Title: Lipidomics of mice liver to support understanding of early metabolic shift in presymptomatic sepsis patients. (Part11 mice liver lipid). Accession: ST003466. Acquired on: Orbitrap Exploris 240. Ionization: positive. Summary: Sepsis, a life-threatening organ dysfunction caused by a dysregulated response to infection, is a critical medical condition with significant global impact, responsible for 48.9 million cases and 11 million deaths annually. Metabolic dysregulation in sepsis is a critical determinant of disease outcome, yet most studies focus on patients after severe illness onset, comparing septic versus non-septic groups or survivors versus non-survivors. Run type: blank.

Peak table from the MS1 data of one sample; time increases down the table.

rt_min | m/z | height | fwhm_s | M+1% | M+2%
0.56 | 564.359 | 1.4e5 | 3 | - | -
0.56 | 608.385 | 9.9e4 | 3 | - | -
0.56 | 305.912 | 4.9e4 | 7 | - | -
0.57 | 220.935 | 2.0e5 | 6 | - | -
0.57 | 430.914 | 2.0e5 | 2 | - | -
0.57 | 245.100 | 1.9e5 | 3 | - | -
0.57 | 476.307 | 1.9e5 | 3 | - | -
0.57 | 344.228 | 1.8e5 | 4 | - | -
0.57 | 560.872 | 1.6e5 | 3 | - | -
0.57 | 520.333 | 1.5e5 | 4 | - | -
0.57 | 356.909 | 1.4e5 | 4 | - | -
0.57 | 362.926 | 1.4e5 | 2 | - | -
0.57 | 628.859 | 1.4e5 | 2 | - | -
0.57 | 278.893 | 1.3e5 | 7 | - | -
0.57 | 554.855 | 1.1e5 | 3 | - | -
0.57 | 622.843 | 9.7e4 | 3 | - | -
0.57 | 414.868 | 9.2e4 | 3 | - | -
0.57 | 300.202 | 9.2e4 | 3 | - | -
0.57 | 690.830 | 8.0e4 | 3 | - | -
0.57 | 257.101 | 7.3e4 | 2 | - | -
0.57 | 758.817 | 6.9e4 | 3 | - | -
0.57 | 412.210 | 6.9e4 | 3 | - | -
0.57 | 272.944 | 6.5e4 | 3 | - | -
0.57 | 216.923 | 6.4e4 | 3 | - | -
0.57 | 652.412 | 6.3e4 | 5 | - | -
0.57 | 550.843 | 5.4e4 | 2 | - | -
0.57 | 427.267 | 5.3e4 | 3 | - | -
0.57 | 300.896 | 4.8e4 | 3 | - | -
0.57 | 235.119 | 4.8e4 | 3 | - | -
0.57 | 352.898 | 4.7e4 | 6 | - | -
0.58 | 486.867 | 1.4e5 | 6 | - | -
0.58 | 327.201 | 1.3e5 | 3 | - | -
0.58 | 261.131 | 9.4e4 | 3 | - | -
0.58 | 362.866 | 8.2e4 | 6 | - | -
0.58 | 1040.631 | 4.9e4 | 12 | - | -
0.59 | 311.233 | 1.1e5 | 3 | - | -
0.59 | 294.878 | 7.9e4 | 9 | - | -
0.59 | 225.110 | 6.5e4 | 3 | - | -
0.59 | 301.141 | 5.5e4 | 5 | - | -
0.60 | 325.249 | 1.4e5 | 3 | 23 | -
0.61 | 367.238 | 1.3e5 | 2 | 27 | -
0.61 | 548.838 | 8.7e4 | 11 | - | -
0.62 | 418.880 | 1.8e5 | 8 | - | -
0.62 | 278.233 | 1.7e5 | 3 | - | -
0.62 | 480.850 | 1.2e5 | 146 | - | -
0.62 | 281.174 | 6.0e4 | 7 | - | -
0.62 | 231.159 | 5.9e4 | 5 | - | -
0.62 | 263.164 | 5.7e4 | 4 | - | -
0.63 | 260.203 | 1.2e5 | 3 | - | -
0.63 | 331.209 | 9.0e4 | 2 | - | -
0.63 | 324.238 | 8.7e4 | 3 | - | -
0.63 | 353.280 | 5.4e4 | 3 | - | -
0.64 | 226.180 | 1.9e5 | 4 | - | -
0.64 | 382.280 | 1.5e5 | 3 | - | -
0.64 | 264.232 | 5.8e4 | 3 | - | -
0.65 | 367.269 | 1.8e5 | 3 | - | -
0.65 | 384.296 | 1.2e5 | 3 | - | -
0.65 | 207.159 | 6.0e4 | 3 | - | -
0.67 | 304.263 | 1.2e5 | 3 | - | -
0.67 | 440.322 | 1.2e5 | 3 | - | -
0.67 | 265.201 | 6.3e4 | 3 | - | -
0.68 | 442.337 | 1.7e5 | 3 | 23 | -
0.68 | 290.269 | 1.3e5 | 3 | - | -
0.68 | 412.290 | 4.9e4 | 3 | - | -
0.69 | 228.196 | 1.8e5 | 4 | - | -
0.69 | 306.264 | 1.5e5 | 3 | - | -
0.69 | 498.364 | 8.7e4 | 3 | - | -
0.69 | 250.178 | 8.7e4 | 3 | - | -
0.69 | 500.379 | 8.3e4 | 3 | - | -
0.69 | 323.243 | 4.8e4 | 3 | - | -
0.70 | 313.097 | 5.1e4 | 3 | - | -
0.71 | 267.195 | 1.9e5 | 5 | 18 | -
0.71 | 398.311 | 6.0e4 | 3 | - | -
0.71 | 283.190 | 5.0e4 | 8 | - | -
0.72 | 260.222 | 1.2e5 | 5 | - | -
0.73 | 226.217 | 2.0e5 | 3 | - | -
0.74 | 432.238 | 1.3e5 | 3 | - | -
0.74 | 474.285 | 1.2e5 | 7 | - | -
0.74 | 456.353 | 6.6e4 | 3 | - | -
0.75 | 276.253 | 6.1e4 | 3 | - | -
0.76 | 249.185 | 6.8e4 | 11 | - | -
0.78 | 343.296 | 9.9e4 | 5 | - | -
0.79 | 318.281 | 9.2e4 | 3 | - | -
0.79 | 453.168 | 8.8e4 | 5 | - | -
0.79 | 387.193 | 8.4e4 | 3 | - | -
0.79 | 601.374 | 4.7e4 | 33 | - | -
0.80 | 295.227 | 1.8e5 | 5 | 24 | -
0.80 | 437.193 | 1.2e5 | 5 | 34 | -
0.80 | 355.070 | 8.6e4 | 5 | - | -
0.80 | 251.201 | 5.5e4 | 14 | - | -
0.81 | 542.821 | 6.9e4 | 57 | - | -
0.81 | 302.269 | 5.8e4 | 5 | - | -
0.81 | 388.890 | 5.5e4 | 45 | - | -
0.82 | 306.872 | 7.9e4 | 154 | - | -
0.82 | 300.916 | 7.0e4 | 21 | - | -
0.82 | 732.546 | 6.6e4 | 5 | - | -
0.83 | 316.265 | 1.0e5 | 3 | - | -
0.83 | 375.322 | 7.7e4 | 4 | - | -
0.83 | 316.285 | 6.0e4 | 3 | - | -
0.83 | 521.829 | 5.7e4 | 8 | - | -
0.83 | 260.258 | 5.3e4 | 3 | - | -
0.84 | 244.263 | 1.9e5 | 7 | 14 | -
0.84 | 253.180 | 1.6e5 | 3 | - | -
0.88 | 337.075 | 8.0e4 | 3 | - | -
0.89 | 230.211 | 2.0e5 | 3 | - | -
0.90 | 277.216 | 5.5e4 | 5 | - | -
0.91 | 478.322 | 6.9e4 | 3 | - | -
0.93 | 381.254 | 6.9e4 | 3 | - | -
0.93 | 542.427 | 4.6e4 | 4 | - | -
0.95 | 358.201 | 5.9e4 | 3 | - | -
0.95 | 313.144 | 5.5e4 | 3 | - | -
0.95 | 335.126 | 5.3e4 | 3 | - | -
0.98 | 344.875 | 9.1e4 | 136 | - | -
0.98 | 269.211 | 6.7e4 | 4 | - | -
0.99 | 301.249 | 1.4e5 | 3 | - | -
1.00 | 271.227 | 6.3e4 | 7 | - | -
1.00 | 302.269 | 5.3e4 | 6 | - | -
1.01 | 301.141 | 7.3e4 | 7 | - | -
1.01 | 279.159 | 5.0e4 | 5 | - | -
1.04 | 255.944 | 1.3e5 | 158 | - | -
1.06 | 299.078 | 1.4e5 | 3 | - | -
1.06 | 281.051 | 1.1e5 | 4 | - | -
1.06 | 225.043 | 1.0e5 | 3 | - | -
1.06 | 373.098 | 8.3e4 | 5 | - | -
1.06 | 355.070 | 8.1e4 | 5 | 27 | -
1.06 | 300.061 | 8.0e4 | 3 | - | -
1.06 | 225.060 | 7.9e4 | 3 | - | -
1.06 | 224.063 | 6.8e4 | 5 | - | -
1.09 | 412.863 | 1.6e5 | 147 | - | -
1.10 | 316.321 | 7.5e4 | 3 | - | -
1.14 | 482.324 | 7.2e4 | 3 | - | -
1.14 | 300.290 | 6.3e4 | 3 | - | -
1.20 | 332.316 | 5.0e4 | 5 | - | -
1.22 | 521.118 | 6.0e4 | 5 | 51 | -
1.22 | 584.186 | 5.7e4 | 4 | 50 | 40
1.25 | 474.833 | 6.2e4 | 83 | - | -
1.28 | 284.331 | 1.2e5 | 4 | 27 | -
1.29 | 297.242 | 6.6e4 | 4 | - | -
1.29 | 272.258 | 6.5e4 | 9 | - | -
1.30 | 207.174 | 5.3e4 | 3 | - | -
1.31 | 329.280 | 9.0e4 | 3 | - | -
1.31 | 299.258 | 5.9e4 | 9 | - | -
1.33 | 580.361 | 5.5e4 | 7 | - | -
1.34 | 496.340 | 6.7e4 | 4 | - | -
1.38 | 251.047 | 8.7e4 | 5 | - | -
1.40 | 551.381 | 1.4e5 | 4 | 30 | -
1.40 | 613.352 | 8.3e4 | 4 | - | -
1.40 | 653.408 | 7.2e4 | 3 | - | -
1.40 | 920.559 | 5.4e4 | 6 | - | -
1.40 | 647.477 | 4.9e4 | 4 | - | -
1.41 | 298.082 | 1.8e5 | 3 | - | -
1.41 | 522.204 | 1.5e5 | 5 | 51 | 30
1.41 | 299.079 | 1.1e5 | 3 | - | -
1.41 | 224.063 | 1.0e5 | 3 | - | -
1.41 | 355.070 | 1.0e5 | 5 | - | -
1.41 | 225.043 | 9.1e4 | 4 | - | -
1.41 | 281.051 | 8.0e4 | 5 | - | -
1.41 | 225.061 | 6.8e4 | 4 | - | -
1.41 | 500.838 | 6.0e4 | 51 | - | -
1.41 | 604.363 | 5.9e4 | 4 | - | -
1.41 | 429.089 | 5.1e4 | 4 | - | -
1.42 | 302.892 | 4.9e4 | 23 | - | -
1.44 | 636.424 | 1.7e5 | 5 | 34 | -
1.46 | 428.373 | 9.4e4 | 3 | - | -
1.54 | 319.284 | 6.4e4 | 5 | - | -
1.54 | 236.950 | 4.7e4 | 50 | - | -
1.55 | 724.410 | 1.4e5 | 3 | - | -
1.55 | 543.340 | 1.4e5 | 7 | - | -
1.55 | 668.347 | 1.3e5 | 3 | 54 | -
1.55 | 551.345 | 5.5e4 | 6 | 56 | -
1.57 | 738.426 | 1.6e5 | 3 | 45 | -
1.57 | 362.886 | 8.9e4 | 93 | - | -
1.57 | 819.460 | 6.2e4 | 3 | - | -
1.57 | 639.398 | 5.2e4 | 7 | - | -
1.64 | 220.183 | 7.5e4 | 7 | - | -
1.87 | 357.311 | 1.4e5 | 4 | - | -
1.97 | 430.389 | 1.7e5 | 5 | 29 | -
1.98 | 298.347 | 1.2e5 | 4 | - | -
1.99 | 596.223 | 1.5e5 | 7 | - | -
2.00 | 355.070 | 1.7e5 | 4 | 39 | 20
2.00 | 575.105 | 1.2e5 | 3 | 47 | 46
2.00 | 559.131 | 8.7e4 | 4 | 52 | -
2.00 | 400.379 | 6.7e4 | 3 | - | -
2.00 | 598.221 | 5.9e4 | 6 | - | -
2.16 | 415.237 | 6.0e4 | 3 | - | -
2.21 | 228.196 | 5.2e4 | 7 | - | -
2.21 | 431.384 | 4.9e4 | 5 | - | -
2.22 | 373.098 | 8.3e4 | 5 | 32 | -
2.37 | 654.332 | 1.1e5 | 6 | 42 | -
2.37 | 710.395 | 5.9e4 | 5 | 47 | -
2.58 | 469.081 | 6.6e4 | 3 | - | -
2.59 | 447.099 | 6.2e4 | 3 | - | -
2.90 | 445.120 | 1.9e5 | 5 | - | -
2.90 | 612.167 | 1.1e5 | 5 | - | -
2.90 | 594.158 | 6.8e4 | 3 | 56 | -
2.90 | 224.063 | 4.8e4 | 6 | - | -
2.90 | 650.124 | 4.8e4 | 3 | - | -
2.91 | 611.167 | 1.6e5 | 4 | - | -
2.91 | 593.158 | 1.1e5 | 4 | - | -
2.91 | 613.165 | 8.2e4 | 5 | 41 | -
2.91 | 355.070 | 6.9e4 | 7 | 33 | -
2.91 | 649.124 | 6.4e4 | 5 | - | -
3.06 | 592.420 | 5.3e4 | 3 | - | -
3.09 | 551.345 | 4.8e4 | 33 | - | -
3.13 | 617.385 | 5.5e4 | 23 | - | -
3.14 | 443.268 | 7.7e4 | 3 | - | -
3.15 | 593.443 | 4.9e4 | 8 | - | -
3.16 | 840.127 | 5.9e4 | 47 | - | -
3.17 | 604.456 | 5.7e4 | 44 | - | -
3.22 | 601.374 | 4.7e4 | 21 | - | -
3.23 | 549.417 | 5.7e4 | 26 | 94 | -
3.24 | 752.563 | 8.3e4 | 8 | - | -
3.24 | 391.284 | 6.6e4 | 10 | - | -
3.24 | 636.479 | 6.1e4 | 27 | - | -
3.25 | 413.266 | 6.5e4 | 7 | - | -
3.27 | 778.210 | 8.1e4 | 3 | 61 | 50
3.30 | 695.022 | 5.6e4 | 29 | - | -
3.31 | 623.805 | 5.8e4 | 15 | - | -
3.31 | 776.473 | 5.5e4 | 37 | - | -
3.35 | 643.485 | 9.2e4 | 57 | - | -
3.35 | 985.232 | 6.7e4 | 56 | - | -
3.35 | 615.455 | 6.0e4 | 26 | - | -
3.35 | 607.458 | 4.9e4 | 36 | - | -
3.36 | 682.180 | 1.0e5 | 65 | - | -
3.36 | 566.176 | 9.8e4 | 4 | 47 | -
3.36 | 637.468 | 6.4e4 | 17 | - | -
3.36 | 686.505 | 5.8e4 | 41 | - | -
3.36 | 557.445 | 5.0e4 | 41 | - | -
3.37 | 1006.718 | 7.4e4 | 65 | - | -
3.37 | 281.051 | 7.3e4 | 7 | - | -
3.37 | 927.190 | 7.0e4 | 51 | - | -
3.37 | 300.061 | 6.6e4 | 7 | - | -
3.37 | 225.043 | 5.4e4 | 6 | - | -
3.37 | 672.526 | 4.7e4 | 52 | - | -
3.38 | 559.074 | 9.2e4 | 5 | 43 | 50
3.38 | 543.100 | 5.3e4 | 5 | - | -
3.38 | 312.362 | 5.3e4 | 68 | - | -
3.38 | 628.464 | 4.6e4 | 47 | - | -
3.39 | 810.604 | 7.4e4 | 43 | - | -
3.39 | 1013.750 | 6.3e4 | 10 | - | -
3.40 | 662.833 | 8.9e4 | 50 | - | -
3.40 | 781.584 | 7.6e4 | 41 | - | -
3.40 | 702.538 | 7.3e4 | 39 | 33 | -
3.40 | 869.148 | 6.2e4 | 51 | - | -
3.41 | 955.710 | 6.8e4 | 19 | 74 | -
3.41 | 694.521 | 6.5e4 | 36 | - | -
3.41 | 665.500 | 5.4e4 | 57 | - | -
3.42 | 478.178 | 5.6e4 | 4 | - | -
3.42 | 710.395 | 4.8e4 | 37 | - | -
3.44 | 926.689 | 6.9e4 | 46 | - | -
3.44 | 811.106 | 6.6e4 | 34 | - | -
3.45 | 723.542 | 6.6e4 | 36 | - | -
3.45 | 1007.723 | 5.7e4 | 62 | - | -
3.46 | 527.435 | 7.1e4 | 61 | - | -
3.46 | 540.411 | 4.7e4 | 34 | - | -
3.47 | 533.280 | 9.9e4 | 58 | - | -
3.47 | 674.287 | 8.1e4 | 5 | - | -
3.47 | 897.667 | 7.3e4 | 42 | - | -
3.47 | 731.535 | 4.6e4 | 40 | - | -
3.48 | 747.376 | 5.8e4 | 4 | - | -
3.50 | 1014.253 | 6.2e4 | 34 | - | -
3.51 | 753.064 | 6.5e4 | 27 | - | -
3.55 | 984.730 | 6.4e4 | 55 | - | -
3.55 | 518.369 | 5.1e4 | 52 | - | -
3.56 | 368.425 | 2.1e5 | 98 | 27 | -
3.56 | 956.211 | 6.9e4 | 49 | - | -
3.56 | 566.177 | 5.9e4 | 3 | - | -
3.57 | 839.625 | 6.7e4 | 44 | - | -
3.57 | 682.516 | 6.7e4 | 56 | - | -
3.57 | 663.167 | 6.2e4 | 31 | - | -
3.59 | 782.085 | 6.9e4 | 40 | - | -
3.60 | 740.890 | 5.0e4 | 16 | - | -
3.60 | 585.443 | 4.9e4 | 34 | - | -
3.62 | 643.151 | 6.8e4 | 58 | - | -
3.63 | 312.326 | 8.6e4 | 4 | - | -
3.67 | 571.429 | 4.9e4 | 67 | - | -
3.69 | 1101.316 | 5.3e4 | 62 | - | -
3.70 | 566.176 | 7.5e4 | 4 | 43 | -
3.70 | 721.543 | 6.6e4 | 14 | - | -
3.71 | 720.874 | 1.2e5 | 60 | - | -
3.71 | 995.233 | 6.2e4 | 3 | - | -
3.71 | 595.372 | 5.0e4 | 9 | 42 | -
3.72 | 701.527 | 1.2e5 | 61 | - | -
3.72 | 744.261 | 1.1e5 | 6 | 61 | 43
3.72 | 681.845 | 1.0e5 | 40 | - | -
3.72 | 1071.793 | 5.4e4 | 29 | - | -
3.72 | 604.791 | 5.3e4 | 15 | - | -
3.72 | 760.235 | 4.8e4 | 65 | - | -
3.72 | 390.401 | 4.8e4 | 53 | - | -
3.73 | 758.276 | 1.1e5 | 4 | 55 | 45
3.73 | 667.176 | 9.4e4 | 4 | 55 | -
3.73 | 723.142 | 8.1e4 | 3 | - | -
3.73 | 724.143 | 6.9e4 | 3 | 73 | -
3.73 | 868.647 | 6.9e4 | 14 | - | -
3.73 | 643.820 | 6.1e4 | 6 | - | -
3.73 | 686.186 | 6.0e4 | 3 | - | -
3.73 | 818.593 | 5.9e4 | 8 | - | -
3.73 | 985.733 | 5.3e4 | 58 | - | -
3.75 | 759.569 | 1.4e5 | 52 | - | -
3.75 | 624.138 | 8.4e4 | 13 | 71 | -
3.75 | 690.500 | 6.7e4 | 88 | - | -
3.75 | 1042.772 | 5.9e4 | 22 | 107 | -
3.75 | 762.180 | 5.7e4 | 17 | - | -
3.76 | 721.209 | 9.6e4 | 60 | - | -
3.76 | 659.482 | 6.5e4 | 6 | 73 | -
3.76 | 585.109 | 5.3e4 | 10 | - | -
3.77 | 701.862 | 7.8e4 | 35 | - | -
3.77 | 898.169 | 7.1e4 | 48 | 56 | -
3.77 | 341.352 | 6.4e4 | 3 | - | -
3.77 | 1072.297 | 6.2e4 | 61 | - | -
3.79 | 759.232 | 1.2e5 | 63 | - | -
3.79 | 720.540 | 1.1e5 | 60 | - | -
3.79 | 739.887 | 1.0e5 | 59 | - | -
3.81 | 662.498 | 8.2e4 | 53 | 38 | -
3.84 | 612.162 | 7.8e4 | 5 | - | -
3.86 | 613.163 | 5.6e4 | 3 | 61 | -
3.91 | 360.324 | 4.7e4 | 5 | - | -
3.92 | 740.222 | 1.2e5 | 64 | 79 | -
3.98 | 778.916 | 1.2e5 | 55 | - | -
4.03 | 464.374 | 5.8e4 | 84 | - | -
4.04 | 701.193 | 1.0e5 | 56 | - | -
4.11 | 419.316 | 7.3e4 | 66 | - | -
4.12 | 566.176 | 1.6e5 | 4 | 52 | 32
4.12 | 549.150 | 1.2e5 | 4 | 47 | 29
4.14 | 759.903 | 9.2e4 | 26 | - | -
4.14 | 519.139 | 7.1e4 | 5 | 36 | -
4.15 | 681.496 | 5.7e4 | 45 | - | -
4.15 | 492.405 | 5.5e4 | 37 | - | -
4.15 | 441.298 | 4.8e4 | 37 | - | -
4.20 | 779.252 | 9.8e4 | 54 | - | -
4.22 | 778.584 | 1.3e5 | 38 | - | -
4.23 | 798.598 | 9.0e4 | 55 | - | -
4.29 | 797.929 | 9.3e4 | 49 | 71 | -
4.30 | 672.130 | 5.9e4 | 11 | - | -
4.32 | 299.062 | 1.3e5 | 9 | 20 | -
4.33 | 640.195 | 2.1e5 | 6 | 48 | 45
4.33 | 596.138 | 1.5e5 | 7 | 60 | -
4.34 | 817.945 | 8.9e4 | 27 | - | -
4.34 | 355.070 | 5.3e4 | 16 | - | -
4.36 | 616.160 | 1.0e5 | 9 | 36 | -
4.37 | 617.717 | 6.6e4 | 10 | - | -
4.37 | 779.585 | 5.4e4 | 17 | - | -
4.37 | 298.082 | 5.2e4 | 9 | - | -
4.38 | 837.627 | 6.0e4 | 26 | - | -
4.40 | 798.263 | 1.4e5 | 39 | - | -
4.41 | 817.276 | 8.4e4 | 33 | 133 | -
4.42 | 566.176 | 1.3e5 | 4 | 47 | 32
4.42 | 549.150 | 9.7e4 | 4 | 48 | -
4.43 | 603.454 | 4.8e4 | 13 | - | -
4.44 | 552.197 | 7.2e4 | 6 | 54 | -
4.49 | 829.583 | 1.5e5 | 4 | 55 | -
4.49 | 843.600 | 4.9e4 | 4 | 61 | -
4.50 | 801.552 | 2.0e5 | 5 | 60 | 15
4.53 | 604.790 | 4.7e4 | 5 | - | -
4.56 | 632.227 | 5.3e4 | 36 | - | -
4.58 | 836.958 | 1.1e5 | 47 | - | -
4.63 | 856.305 | 1.1e5 | 43 | - | -
4.63 | 836.199 | 5.0e4 | 7 | 63 | -
4.64 | 836.625 | 8.0e4 | 27 | - | -
4.69 | 856.974 | 5.1e4 | 48 | - | -
4.70 | 646.989 | 5.8e4 | 19 | - | -
4.71 | 875.318 | 6.9e4 | 45 | - | -
4.71 | 661.497 | 6.3e4 | 31 | - | -
4.73 | 731.534 | 5.7e4 | 13 | - | -
4.74 | 855.971 | 1.1e5 | 19 | - | -
4.74 | 837.292 | 1.0e5 | 39 | - | -
4.74 | 818.280 | 9.9e4 | 15 | - | -
4.74 | 856.640 | 9.6e4 | 33 | - | -
4.74 | 632.479 | 5.3e4 | 19 | - | -
4.74 | 964.710 | 4.7e4 | 93 | - | -
4.75 | 805.265 | 2.2e5 | 4 | 74 | 44
4.75 | 832.294 | 8.2e4 | 5 | 52 | 55
4.75 | 646.738 | 6.7e4 | 19 | - | -
4.75 | 876.321 | 6.4e4 | 10 | - | -
4.75 | 797.162 | 5.3e4 | 3 | 52 | 72
4.75 | 820.279 | 4.8e4 | 5 | - | -
4.75 | 741.197 | 4.7e4 | 5 | - | -
4.77 | 661.248 | 9.8e4 | 5 | - | -
4.77 | 819.281 | 5.4e4 | 6 | - | -
4.79 | 875.987 | 9.7e4 | 31 | - | -
4.80 | 640.195 | 1.2e5 | 5 | 53 | 34
4.84 | 716.520 | 4.7e4 | 60 | 83 | -
4.86 | 631.977 | 5.4e4 | 8 | - | -
4.91 | 675.508 | 5.4e4 | 43 | 128 | -
4.93 | 875.652 | 1.0e5 | 44 | 37 | -
4.95 | 610.404 | 7.4e4 | 5 | 54 | -
4.99 | 686.180 | 6.2e4 | 5 | 69 | 57
5.02 | 894.665 | 8.0e4 | 31 | - | -
5.04 | 895.336 | 7.6e4 | 30 | - | -
5.08 | 818.594 | 4.9e4 | 21 | - | -
5.11 | 675.759 | 8.9e4 | 21 | - | -
5.14 | 895.000 | 9.1e4 | 40 | - | -
5.16 | 914.682 | 8.7e4 | 26 | - | -
5.21 | 914.012 | 7.3e4 | 24 | 71 | -
5.24 | 895.669 | 6.4e4 | 31 | - | -
5.25 | 690.771 | 4.7e4 | 36 | - | -
5.31 | 462.147 | 8.3e4 | 6 | 37 | -
5.32 | 934.029 | 7.7e4 | 40 | - | -
5.33 | 746.044 | 4.8e4 | 20 | - | -
5.34 | 914.347 | 9.8e4 | 27 | - | -
